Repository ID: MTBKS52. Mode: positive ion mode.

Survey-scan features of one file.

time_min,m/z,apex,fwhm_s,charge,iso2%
12.20,337.269,2.8e1,4,-,-
12.20,112.518,2.2e1,12,-,-
12.21,619.280,3.7e1,8,-,-
12.22,480.308,8.5e1,9,-,-
12.22,113.964,3.2e1,29,-,-
12.24,544.338,3.6e1,4,-,-
12.25,433.236,3.7e1,8,-,-
12.26,240.100,2.5e1,8,-,-
12.27,277.218,2.5e1,6,-,-
12.28,158.963,4.2e1,18,-,-
12.29,111.521,3.0e1,3,-,-
12.29,182.963,2.1e1,11,-,-
12.30,184.989,2.7e1,6,-,-
12.30,415.223,4.6e1,3,-,-
12.30,128.952,2.1e1,14,-,-
12.32,158.966,4.0e1,8,-,-
12.32,141.959,3.3e1,22,-,-
12.32,186.977,2.5e1,4,-,-
12.33,703.389,1.9e1,4,-,-
12.39,433.235,3.1e1,7,-,-
12.40,112.517,2.0e1,8,-,-
12.41,184.985,3.4e1,22,-,-
12.41,141.985,2.8e1,4,-,-
12.41,140.994,2.5e1,11,-,-
12.42,335.263,6.6e1,3,-,-
12.44,115.965,2.8e1,32,-,-
12.44,336.260,2.0e1,13,-,-
12.46,100.508,4.1e1,28,-,-
12.46,337.265,2.3e1,3,-,-
12.47,335.259,5.2e1,4,-,-
12.51,182.967,2.0e1,4,-,-
12.51,355.281,1.9e1,6,-,-
12.52,839.502,2.2e1,9,-,-
12.52,355.287,1.9e1,5,-,-
12.52,539.318,4.2e1,5,-,-
12.52,481.311,3.9e1,4,-,-
12.52,141.982,2.7e1,7,-,-
12.53,100.507,4.4e1,11,-,-
12.55,112.517,2.1e1,9,-,-
12.55,412.210,2.0e1,6,-,-
12.56,839.516,2.1e1,3,-,-
12.57,544.335,3.4e1,3,-,-
12.57,184.985,4.2e1,9,-,-
12.59,301.140,3.9e1,8,-,-
12.60,149.025,4.6e1,9,-,-
12.60,301.145,3.4e1,6,-,-
12.71,158.962,3.2e1,25,-,-
12.73,184.986,4.5e1,4,-,-
12.73,303.688,2.5e1,7,-,-
12.73,546.319,6.0e1,7,-,-
12.74,622.368,5.8e1,3,-,-
12.74,143.961,4.1e1,48,-,-
12.74,140.997,3.1e1,19,-,-
12.74,112.517,2.8e1,16,-,-
12.75,839.511,2.3e1,8,-,-
12.77,588.365,7.4e1,6,-,-
12.78,139.989,5.7e1,62,-,-
12.78,113.015,2.5e1,27,-,-
12.79,158.965,3.4e1,11,-,-
12.79,182.966,2.4e1,5,-,-
12.81,335.260,3.1e1,5,-,-
12.81,113.964,2.4e1,23,-,-
12.83,110.018,2.6e1,16,-,-
12.84,112.520,2.5e1,4,-,-
12.84,184.988,3.6e1,10,-,-
12.84,839.491,2.4e1,7,-,-
12.85,182.971,2.1e1,4,-,-
12.86,113.016,2.4e1,24,-,-
12.89,529.257,1.9e1,7,-,-
12.90,548.372,2.1e1,6,-,-
12.91,563.209,2.1e1,4,-,-
12.92,812.455,2.9e1,8,-,-
12.93,565.204,4.5e1,8,-,-
12.93,184.985,3.7e1,8,-,-
12.93,532.271,3.7e1,10,-,-
12.93,112.515,2.3e1,3,-,-
12.95,546.320,8.0e1,3,-,-
12.96,491.272,5.7e1,4,-,-
12.96,473.161,3.2e1,5,-,-
12.96,243.886,2.3e1,6,-,-
12.97,492.291,2.1e1,9,-,-
12.98,115.965,3.2e1,33,-,-
12.98,898.514,2.7e1,4,-,-
12.99,747.423,6.8e1,8,1,-
12.99,466.211,6.2e1,3,-,-
12.99,547.321,3.3e1,8,-,-
12.99,497.313,2.5e1,5,-,-
12.99,720.350,2.3e1,3,-,-
13.00,875.528,4.2e1,8,-,-
13.00,580.328,3.9e1,3,-,-
13.00,464.218,3.8e1,11,-,-
13.00,719.860,3.0e1,5,-,-
13.00,503.279,2.9e1,6,-,-
13.00,551.415,2.2e1,6,-,-
13.00,567.196,1.9e1,4,-,-
13.01,622.373,5.1e1,7,1,-
13.01,271.087,4.9e1,7,-,-
13.01,660.366,4.8e1,8,-,-
13.01,812.469,4.5e1,9,-,-
13.01,141.989,2.4e1,8,-,-
13.01,335.260,7.6e1,15,1,-
13.01,829.459,2.8e1,3,-,-
13.01,927.457,2.7e1,5,-,-
13.02,693.461,7.9e1,12,-,-
13.03,588.368,7.2e1,7,1,-
13.03,139.988,7.1e1,7,-,-
13.03,112.517,2.4e1,17,-,-
13.03,902.968,2.1e1,6,-,-
13.03,714.468,1.9e1,6,-,-
13.04,901.481,4.9e1,4,2,-
13.04,141.961,2.0e1,6,-,-
13.05,926.425,3.9e1,12,1,-
13.05,186.979,3.0e1,4,-,-
13.05,929.453,2.9e1,4,-,-
13.05,467.213,2.8e1,9,-,-
13.06,491.284,3.4e1,3,-,-
13.06,533.412,3.4e1,4,-,-
13.06,902.983,2.6e1,7,2,-
13.06,184.989,3.9e1,3,-,-
13.06,158.964,2.6e1,28,-,-
13.06,243.887,2.3e1,4,-,-
13.06,464.718,2.2e1,5,-,-
13.08,546.391,3.3e1,8,-,-
13.10,901.485,3.6e1,5,-,-
13.11,139.990,6.8e1,25,-,-
13.11,891.546,6.7e1,12,-,-
13.11,812.469,3.0e1,5,-,-
13.12,545.384,7.1e1,7,-,-
13.12,748.436,2.7e1,4,-,-
13.12,855.511,2.5e1,5,-,-
13.12,466.216,8.0e1,9,2,-
13.12,271.192,5.0e1,9,-,-
13.12,929.439,2.6e1,4,-,-
13.12,182.967,2.6e1,13,-,-
13.12,902.966,2.1e1,3,-,-
13.13,595.299,7.2e1,6,1,-
13.13,901.970,3.2e1,4,2,-
13.13,261.225,2.4e1,4,-,-
13.13,683.347,2.3e1,3,2,-
13.14,898.483,3.0e1,3,-,-
13.14,279.198,3.0e1,5,-,-
13.15,813.461,1.9e1,5,-,-
13.17,141.982,2.8e1,3,-,-
13.19,493.164,4.4e1,8,-,-
13.19,141.957,2.6e1,8,-,-
13.20,140.995,2.5e1,9,-,-
13.22,491.172,6.4e1,8,-,-
13.22,245.228,2.2e1,6,-,-
13.22,489.165,2.2e1,16,-,-
13.22,243.887,2.1e1,6,-,-
13.23,591.107,2.3e1,4,-,-
13.24,263.238,6.0e1,12,-,-
13.24,869.490,4.9e1,9,1,-
13.25,493.171,3.7e1,8,-,-
13.25,458.241,3.3e1,4,-,-
13.26,418.252,3.9e1,4,-,-
13.27,436.257,2.3e1,4,-,-
13.28,515.313,2.0e1,7,-,-
13.28,101.072,2.2e1,22,-,-
13.31,143.961,4.0e1,20,-,-
13.34,140.997,3.0e1,6,-,-
13.34,243.884,2.4e1,4,-,-
13.35,839.499,2.9e1,10,-,-
13.35,335.256,2.1e1,6,-,-
13.37,839.499,2.9e1,10,-,-
13.38,435.252,4.8e1,6,-,-
13.38,115.967,3.0e1,8,-,-
13.39,491.166,3.8e1,4,-,-
13.39,145.955,1.9e1,9,-,-
13.39,184.985,4.7e1,4,-,-
13.39,839.514,3.0e1,7,-,-
13.39,142.993,1.9e1,4,-,-
13.40,140.994,3.5e1,5,-,-
13.41,184.987,4.3e1,11,-,-
13.42,141.983,4.0e1,5,-,-
13.42,140.998,3.5e1,6,-,-
13.42,110.019,2.1e1,8,-,-
13.47,840.493,2.2e1,8,-,-
13.48,182.966,3.0e1,16,-,-
13.48,639.125,2.2e1,6,-,-
13.49,186.981,2.3e1,4,-,-
13.49,524.369,2.0e1,6,-,-
13.50,540.190,6.6e1,4,-,-
13.50,531.265,3.4e1,8,-,-
13.50,527.234,2.1e1,4,-,-
13.50,511.736,2.2e1,4,-,-
13.50,113.966,1.9e1,22,-,-
13.51,448.261,8.7e1,3,-,-
13.51,947.516,3.3e1,5,-,-
13.51,300.984,2.7e1,10,-,-
13.52,141.987,3.1e1,6,-,-
13.52,243.885,2.4e1,10,-,-
13.53,511.229,6.0e1,6,-,-
13.53,529.388,5.8e1,5,1,-
13.53,492.279,2.5e1,10,-,-
13.54,509.292,5.5e1,12,-,-
13.54,888.534,3.5e1,8,-,-
13.54,991.558,2.7e1,5,-,-
13.54,291.106,2.3e1,7,-,-
13.55,313.265,5.0e1,7,-,-
13.55,110.018,2.1e1,21,-,-
13.56,1023.454,6.3e1,7,-,-
13.56,537.193,4.9e1,18,-,-
13.56,336.323,3.8e1,7,-,-
13.56,512.230,3.6e1,8,-,-
13.56,639.130,3.3e1,6,-,-
13.56,143.961,3.3e1,6,-,-
13.56,531.272,3.1e1,6,-,-
13.56,464.207,2.0e1,7,-,-
13.56,271.095,4.1e1,7,-,-
13.57,304.974,4.8e1,9,-,-
13.57,745.424,2.3e1,5,-,-
13.57,641.108,2.2e1,8,-,-
13.58,491.277,7.7e1,11,-,-
13.58,967.550,5.7e1,7,-,-
13.58,578.192,4.3e1,10,-,-
13.58,507.261,3.2e1,13,-,-
13.58,113.016,2.9e1,9,-,-
13.58,918.532,2.6e1,10,-,-
13.58,541.343,2.0e1,3,-,-
13.59,1021.461,8.4e1,13,-,-
13.59,290.610,6.6e1,11,2,-
13.60,711.201,5.7e1,11,-,-
13.60,839.509,3.4e1,8,-,-
13.60,713.200,3.1e1,9,-,-
13.60,538.191,3.0e1,10,-,-
13.61,511.229,5.9e1,4,2,-
13.61,536.191,4.1e1,3,-,-
13.61,1025.452,2.0e1,4,-,-
13.61,539.690,1.9e1,9,-,-
13.62,988.524,6.2e1,11,-,-
13.62,457.228,3.0e1,4,-,-
13.62,939.502,1.9e1,4,-,-
13.63,917.514,5.4e1,14,-,-
13.63,511.222,5.1e1,9,-,-
13.63,534.280,3.5e1,6,-,-
13.63,143.960,3.5e1,3,-,-
13.63,115.967,2.2e1,6,-,-
13.64,290.606,6.0e1,5,-,-
13.64,484.277,4.7e1,13,1,-
13.64,271.091,4.3e1,2,-,-
13.64,534.289,4.2e1,4,-,-
13.64,473.271,3.7e1,5,-,-
13.64,112.516,2.7e1,27,-,-
13.64,531.278,2.4e1,4,-,-
13.65,540.194,7.3e1,13,-,-
13.65,291.607,3.8e1,16,-,-
13.65,542.187,3.3e1,5,-,-
13.65,947.538,3.0e1,4,-,-
13.66,918.516,3.1e1,9,-,-
13.66,639.120,3.1e1,8,-,-
13.67,641.122,2.4e1,9,-,-
13.67,527.240,2.0e1,5,-,-
13.67,271.095,4.3e1,5,-,-
13.67,538.187,2.4e1,8,-,-
13.68,338.273,2.4e1,3,-,-
13.68,142.995,2.1e1,4,-,-
13.70,333.137,2.7e1,4,-,-
13.71,277.218,4.8e1,4,-,-
13.72,435.257,3.0e1,5,-,-
13.72,491.169,2.7e1,10,-,-
13.72,101.071,2.6e1,13,-,-
13.72,483.277,6.6e1,3,-,-
13.73,376.322,3.5e1,6,-,-
13.73,482.321,2.1e1,6,-,-
13.74,607.249,3.8e1,6,-,-
13.74,263.238,3.5e1,15,-,-
13.74,338.280,2.1e1,6,-,-
13.74,536.183,2.1e1,4,-,-
13.76,243.887,3.1e1,14,-,-
13.76,435.250,2.2e1,5,-,-
13.77,781.369,2.2e1,6,-,-
13.78,747.431,4.5e1,7,-,-
13.78,747.426,4.6e1,9,-,-
13.78,140.994,3.4e1,5,-,-
13.79,115.966,2.8e1,72,-,-
13.80,186.981,2.9e1,9,-,-
13.80,100.012,1.9e1,9,-,-
13.82,139.989,7.9e1,34,-,-
13.84,839.504,4.1e1,21,1,-
13.84,141.987,4.0e1,6,-,-
13.84,263.243,3.3e1,5,-,-
13.84,418.243,2.9e1,7,-,-
13.85,491.173,2.6e1,7,-,-
13.87,113.015,3.0e1,15,-,-
13.89,111.522,4.7e1,5,-,-
13.89,145.959,2.7e1,10,-,-
13.92,110.019,2.1e1,16,-,-
13.93,223.994,1.9e1,5,-,-
13.96,508.346,3.0e1,3,-,-
13.97,184.986,6.1e1,24,-,-
13.98,141.983,4.5e1,10,-,-
13.98,417.241,4.5e1,16,-,-
13.99,186.983,2.7e1,5,-,-
13.99,145.956,2.5e1,16,-,-
13.99,617.418,4.4e1,5,-,-
13.99,616.414,2.8e1,4,-,-
14.00,599.407,5.3e1,8,-,-
14.00,633.413,5.1e1,5,-,-
14.00,601.421,2.4e1,4,-,-
14.01,895.431,2.1e1,5,-,-
14.01,618.429,2.0e1,5,-,-
14.01,634.430,1.9e1,6,-,-
14.02,550.392,4.7e1,5,-,-
14.02,140.996,4.2e1,18,-,-
14.05,143.962,6.0e1,22,-,-
14.05,243.885,4.1e1,19,-,-
14.05,184.991,5.7e1,3,-,-
14.05,356.287,2.6e1,4,-,-
14.06,141.986,4.1e1,5,-,-
14.06,557.131,1.9e1,3,-,-
14.07,245.227,4.6e1,6,-,-
14.08,377.262,2.2e1,5,-,-
14.08,101.070,2.0e1,11,-,-
14.09,511.132,2.2e1,4,-,-
14.09,245.882,1.9e1,4,-,-
14.10,143.964,4.8e1,4,-,-
14.11,113.014,3.3e1,10,-,-
14.11,689.425,2.1e1,2,-,-
14.12,182.966,3.2e1,5,-,-
14.13,301.209,2.2e1,4,-,-
14.14,223.172,3.2e1,4,-,-
14.14,235.172,2.6e1,4,-,-
14.14,123.116,2.5e1,5,-,-
14.14,457.224,2.5e1,5,-,-
14.14,635.362,2.5e1,4,-,-
14.14,281.097,2.0e1,5,-,-
14.15,600.421,8.0e1,4,-,-
14.15,616.410,4.1e1,3,-,-
14.15,339.151,3.9e1,4,-,-
14.15,109.102,2.7e1,3,-,-
14.15,137.131,1.9e1,5,-,-
14.16,333.152,7.5e1,4,-,-
14.16,332.144,3.4e1,5,-,-
14.16,895.411,2.3e1,6,-,-
14.16,284.915,1.9e1,8,-,-
14.16,617.422,4.1e1,5,-,-
14.17,618.435,2.7e1,4,-,-
14.18,112.515,2.7e1,5,-,-
14.18,179.145,2.1e1,10,-,-
14.21,691.410,6.3e1,6,-,-
14.21,487.340,4.8e1,3,-,-
14.21,817.381,2.9e1,3,-,-
14.21,870.309,2.2e1,5,-,-
14.21,764.373,7.3e1,5,-,-
14.21,708.395,6.2e1,5,-,-
14.21,465.321,5.2e1,4,-,-
14.21,649.399,5.1e1,6,-,-
14.21,386.193,4.7e1,9,-,-
14.21,798.533,4.6e1,6,-,-
14.21,1579.769,4.3e1,6,-,-
14.21,628.353,4.2e1,6,-,-
14.21,754.507,3.3e1,7,-,-
14.21,750.445,3.2e1,4,-,-
14.21,692.402,3.1e1,4,-,-
14.21,717.432,2.9e1,5,-,-
14.21,1093.654,2.6e1,3,-,-
14.21,690.432,2.5e1,4,-,-
14.22,273.081,8.1e1,6,-,-
14.22,749.424,6.3e1,9,-,-
14.22,505.353,5.9e1,4,-,-
14.22,807.392,4.6e1,7,-,-
14.22,1422.946,3.9e1,3,1,-
14.22,552.433,2.9e1,3,-,-
14.22,587.344,2.8e1,4,-,-
14.22,1577.784,2.4e1,4,-,-
14.22,1094.170,2.1e1,3,-,-
14.22,706.395,2.0e1,5,-,-
14.22,829.308,2.0e1,5,-,-
14.23,1450.388,6.5e1,5,2,-
14.23,661.341,4.1e1,4,-,-
14.23,489.364,3.8e1,5,-,-
14.23,650.408,3.5e1,8,-,-
14.23,1097.649,3.5e1,4,2,-
14.23,140.996,3.1e1,4,-,-
14.23,1145.703,2.6e1,6,-,-
14.23,762.391,2.3e1,6,-,-
14.23,719.400,2.0e1,4,-,-
14.24,764.387,7.5e1,7,-,-
14.24,867.313,5.6e1,3,1,-
14.24,766.393,4.3e1,9,-,-
14.24,727.419,3.8e1,7,-,-
14.24,609.369,3.2e1,3,-,-
14.24,651.402,2.4e1,5,-,-
14.24,466.325,2.0e1,3,-,-
14.25,627.345,7.3e1,3,-,-
14.25,737.453,5.7e1,3,-,-
14.25,816.382,4.8e1,7,-,-
14.25,1477.866,4.7e1,4,-,-
14.25,253.182,4.5e1,4,-,-
14.25,725.407,4.4e1,6,-,-
14.25,631.392,2.6e1,6,-,-
14.25,651.416,2.5e1,5,-,-
14.25,779.461,2.2e1,6,-,-
14.25,1480.848,2.0e1,3,1,-
14.26,806.389,7.5e1,8,-,-
14.26,407.275,3.5e1,3,-,-
14.26,354.281,2.5e1,3,-,-
14.26,768.887,2.5e1,5,-,-
14.26,514.395,2.4e1,5,-,-
